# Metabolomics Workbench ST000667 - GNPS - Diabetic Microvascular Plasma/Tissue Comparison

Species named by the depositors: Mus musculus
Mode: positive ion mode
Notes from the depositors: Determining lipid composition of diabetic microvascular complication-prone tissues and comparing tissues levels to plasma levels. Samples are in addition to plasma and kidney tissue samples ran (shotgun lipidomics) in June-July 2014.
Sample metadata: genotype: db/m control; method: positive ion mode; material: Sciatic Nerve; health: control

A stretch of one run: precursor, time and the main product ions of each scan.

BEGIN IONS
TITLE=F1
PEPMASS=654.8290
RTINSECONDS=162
337.0240 6
393.0873 5
469.1180 3
525.1794 16
581.2428 58
637.3051 100
638.3103 5
END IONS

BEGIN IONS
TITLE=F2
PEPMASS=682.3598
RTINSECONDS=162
337.0257 4
393.0742 4
393.1092 3
469.1108 8
525.1594 3
525.1788 11
581.2386 50
581.2782 15
637.2982 32
637.3279 3
682.3660 100
END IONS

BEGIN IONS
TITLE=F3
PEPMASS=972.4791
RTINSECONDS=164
581.2394 14
637.3022 100
654.3267 23
972.4785 17
END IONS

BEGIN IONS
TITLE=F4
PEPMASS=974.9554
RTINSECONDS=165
337.2672 10
411.0443 28
581.2435 41
582.2255 11
637.2979 100
637.3756 9
638.3094 17
640.3132 11
656.3345 9
659.2830 94
660.2689 26
881.6720 13
914.9669 10
974.9478 88
END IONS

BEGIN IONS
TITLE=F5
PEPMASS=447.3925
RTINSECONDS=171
59.0629 12
116.9685 12
123.1171 5
134.9764 7
152.9902 2
195.0362 100
253.0880 66
308.2576 3
356.2997 4
371.0492 23
374.3037 19
389.0519 5
389.0696 11
447.3946 80
END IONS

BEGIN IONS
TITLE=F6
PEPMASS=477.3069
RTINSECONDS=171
59.0636 43
116.9679 23
123.1115 8
123.1186 11
195.0371 51
196.0400 7
283.2283 4
292.2317 4
294.3112 69
334.9474 9
336.9645 13
460.2948 15
477.3067 100
END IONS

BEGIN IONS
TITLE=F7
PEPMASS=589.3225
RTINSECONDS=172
59.0617 20
59.0706 5
201.0404 26
219.0574 3
365.2942 8
395.0724 63
395.0837 25
526.2775 3
527.2558 62
527.2930 10
528.2020 34
589.3207 100
END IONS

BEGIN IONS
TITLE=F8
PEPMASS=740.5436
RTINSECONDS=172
133.0866 2
217.0151 4
309.2714 18
445.2686 2
488.3110 2
616.2488 21
618.2629 7
680.2255 13
680.3615 2
740.5446 100
END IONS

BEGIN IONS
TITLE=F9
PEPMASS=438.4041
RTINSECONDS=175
59.0635 13
60.0604 4
89.0615 9
95.0882 2
116.9662 2
133.0849 23
149.0212 10
177.1064 12
195.0401 8
239.1471 100
257.9653 9
378.2395 9
421.3550 28
438.4062 20
END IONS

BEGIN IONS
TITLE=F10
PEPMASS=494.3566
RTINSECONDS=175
72.0810 5
72.0895 3
152.0099 14
283.2598 10
421.2328 8
433.2725 50
494.3567 100
END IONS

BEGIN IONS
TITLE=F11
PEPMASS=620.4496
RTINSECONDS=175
59.0589 3
119.0843 4
133.1044 4
149.1354 6
195.0361 5
203.1837 7
217.1956 9
229.2141 6
313.2903 7
409.3792 19
560.3293 9
585.3151 12
585.4005 12
620.4492 100
END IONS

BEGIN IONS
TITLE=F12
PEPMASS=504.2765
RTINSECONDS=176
136.9304 2
161.9693 1
174.9496 3
443.2201 53
461.2307 26
479.2555 6
504.2791 100
END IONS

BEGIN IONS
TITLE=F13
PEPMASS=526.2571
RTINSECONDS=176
201.9604 31
327.1980 40
405.9490 100
465.2033 12
509.3972 12
END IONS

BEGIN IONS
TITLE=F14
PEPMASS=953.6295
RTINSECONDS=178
427.2644 3
445.2669 28
488.3111 100
953.6255 67
END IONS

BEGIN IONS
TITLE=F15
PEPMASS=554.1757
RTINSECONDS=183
207.0318 8
223.0628 29
225.0413 6
266.9992 17
281.0496 24
285.0107 6
297.0833 6
299.0599 4
341.0170 4
355.0688 80
371.1009 100
519.1390 5
537.1416 7
554.1744 16
END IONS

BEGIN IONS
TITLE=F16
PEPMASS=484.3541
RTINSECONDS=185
175.0115 42
231.0811 33
323.2272 7
355.2024 49
369.3636 4
411.2679 100
423.9888 9
424.2300 4
484.3545 12
END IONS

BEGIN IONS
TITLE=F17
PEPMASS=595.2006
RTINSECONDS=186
59.0623 52
195.0350 5
414.9515 10
470.9420 7
474.9951 2
488.9202 7
574.9938 2
595.2012 100
END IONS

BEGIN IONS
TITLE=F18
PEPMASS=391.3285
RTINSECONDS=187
59.0641 3
71.0852 3
116.9684 7
123.1176 9
149.0220 60
167.0375 6
195.0356 15
196.0421 5
197.0380 6
303.0074 6
354.7864 4
373.0595 4
374.3274 3
391.3330 100
END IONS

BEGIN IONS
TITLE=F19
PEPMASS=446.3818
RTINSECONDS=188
59.0628 38
113.0605 3
179.1078 16
314.0052 5
446.3787 100
END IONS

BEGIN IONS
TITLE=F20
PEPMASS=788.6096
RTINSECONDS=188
133.0826 2
177.1119 1
184.0729 2
221.1370 1
341.0179 1
352.2823 1
400.2341 1
547.3384 1
603.5295 25
770.4884 2
771.5638 6
771.6017 1
788.6022 100
END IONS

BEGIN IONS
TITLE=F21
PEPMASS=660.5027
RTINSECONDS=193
313.2764 20
387.2180 30
387.2347 18
455.3805 24
483.3737 45
540.2197 26
600.2441 33
600.2633 55
625.4548 100
625.4768 49
642.4402 23
643.4474 34
643.4742 21
660.5041 54
END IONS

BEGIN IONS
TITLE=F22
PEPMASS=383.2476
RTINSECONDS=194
323.2246 100
341.2333 33
359.2450 2
383.2515 21
END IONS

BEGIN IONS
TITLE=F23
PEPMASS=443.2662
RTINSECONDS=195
309.2086 26
323.2251 100
327.2254 13
341.2347 38
383.2437 23
383.2683 5
401.2495 3
401.2603 7
443.2651 47
END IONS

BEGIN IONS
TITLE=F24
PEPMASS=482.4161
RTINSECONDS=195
85.0294 9
89.0616 5
133.0872 10
239.1492 1
283.1743 30
323.2345 3
423.3390 3
465.3746 2
482.4126 100
END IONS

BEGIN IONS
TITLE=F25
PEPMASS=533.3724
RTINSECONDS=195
59.0632 100
309.1956 21
END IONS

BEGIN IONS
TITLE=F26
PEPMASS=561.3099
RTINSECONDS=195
217.0175 100
367.2870 10
481.2032 2
526.4508 2
END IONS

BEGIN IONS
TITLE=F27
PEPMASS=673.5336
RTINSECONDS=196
329.2421 100
367.2791 19
389.2619 4
613.5095 7
631.5184 6
673.5326 47
END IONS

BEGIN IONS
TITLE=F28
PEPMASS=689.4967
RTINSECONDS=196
345.2083 2
397.2212 3
405.2306 12
423.2339 7
629.4756 100
647.4747 22
647.5037 18
689.4893 19
END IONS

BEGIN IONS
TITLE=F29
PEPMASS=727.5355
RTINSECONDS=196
309.2096 13
323.2250 13
327.2172 8
341.2387 7
383.2462 5
401.2549 2
443.2677 22
607.4764 5
607.5013 10
649.5025 2
667.5127 100
END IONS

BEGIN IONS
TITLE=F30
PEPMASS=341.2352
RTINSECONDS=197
69.0713 2
91.0526 3
136.9317 2
152.0591 2
152.0722 3
281.2475 4
323.2236 100
341.2385 24
END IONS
